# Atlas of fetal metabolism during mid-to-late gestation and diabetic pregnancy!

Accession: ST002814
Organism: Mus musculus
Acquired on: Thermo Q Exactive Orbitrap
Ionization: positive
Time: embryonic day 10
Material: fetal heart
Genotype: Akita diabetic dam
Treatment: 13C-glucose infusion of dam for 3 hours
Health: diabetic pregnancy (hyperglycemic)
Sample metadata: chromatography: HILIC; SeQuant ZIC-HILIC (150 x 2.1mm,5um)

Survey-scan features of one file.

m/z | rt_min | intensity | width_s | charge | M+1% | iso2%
452.3229 | 4.80 | 1.7e4 | 16 | - | - | -
248.2053 | 4.80 | 1.6e4 | 26 | - | - | -
118.1047 | 4.85 | 2.8e5 | 26 | - | - | -
118.1008 | 4.85 | 2.5e5 | 13 | - | - | -
174.0765 | 4.85 | 1.6e5 | 48 | - | - | -
676.2103 | 4.85 | 1.5e5 | 38 | 1 | 46 | 14
193.0952 | 4.85 | 1.1e5 | 83 | - | - | -
235.1656 | 4.85 | 7.2e4 | 23 | - | - | -
233.1138 | 4.85 | 6.9e4 | 29 | - | - | -
209.0691 | 4.85 | 5.6e4 | 58 | - | - | -
319.0551 | 4.85 | 4.7e4 | 29 | - | - | -
248.0481 | 4.85 | 4.6e4 | 22 | - | - | -
382.2011 | 4.85 | 4.5e4 | 121 | - | - | -
400.1829 | 4.85 | 4.2e4 | 23 | - | - | -
244.1185 | 4.85 | 3.7e4 | 108 | - | - | -
283.1498 | 4.85 | 3.6e4 | 22 | - | - | -
226.1191 | 4.85 | 3.3e4 | 70 | - | - | -
100.1126 | 4.85 | 2.6e4 | 143 | - | - | -
266.0887 | 4.85 | 2.1e4 | 26 | - | - | -
262.1113 | 4.85 | 1.9e4 | 22 | - | - | -
280.1395 | 4.90 | 2.7e5 | 32 | 1 | 24 | 18
119.0839 | 4.90 | 2.6e5 | 26 | - | - | -
118.0781 | 4.90 | 2.4e5 | 19 | - | - | -
118.0942 | 4.90 | 2.2e5 | 13 | - | - | -
118.0925 | 4.90 | 2.0e5 | 26 | - | - | -
150.0518 | 4.90 | 1.0e5 | 16 | - | - | -
150.0642 | 4.90 | 9.1e4 | 29 | - | - | -
164.0922 | 4.90 | 8.6e4 | 55 | - | - | -
128.0711 | 4.90 | 7.8e4 | 38 | - | - | -
392.1490 | 4.90 | 7.1e4 | 38 | - | - | -
127.0732 | 4.90 | 5.6e4 | 23 | - | - | -
286.0973 | 4.90 | 5.5e4 | 19 | - | - | -
223.0940 | 4.90 | 4.4e4 | 16 | - | - | -
174.1493 | 4.90 | 3.5e4 | 35 | - | - | -
249.1470 | 4.90 | 3.3e4 | 26 | - | - | -
354.2857 | 4.90 | 2.3e4 | 48 | - | - | -
226.1076 | 4.90 | 2.2e4 | 51 | - | - | -
413.1418 | 4.90 | 1.8e4 | 32 | - | - | -
118.0692 | 4.96 | 2.8e5 | 29 | - | - | -
134.0353 | 4.96 | 8.5e4 | 13 | - | - | -
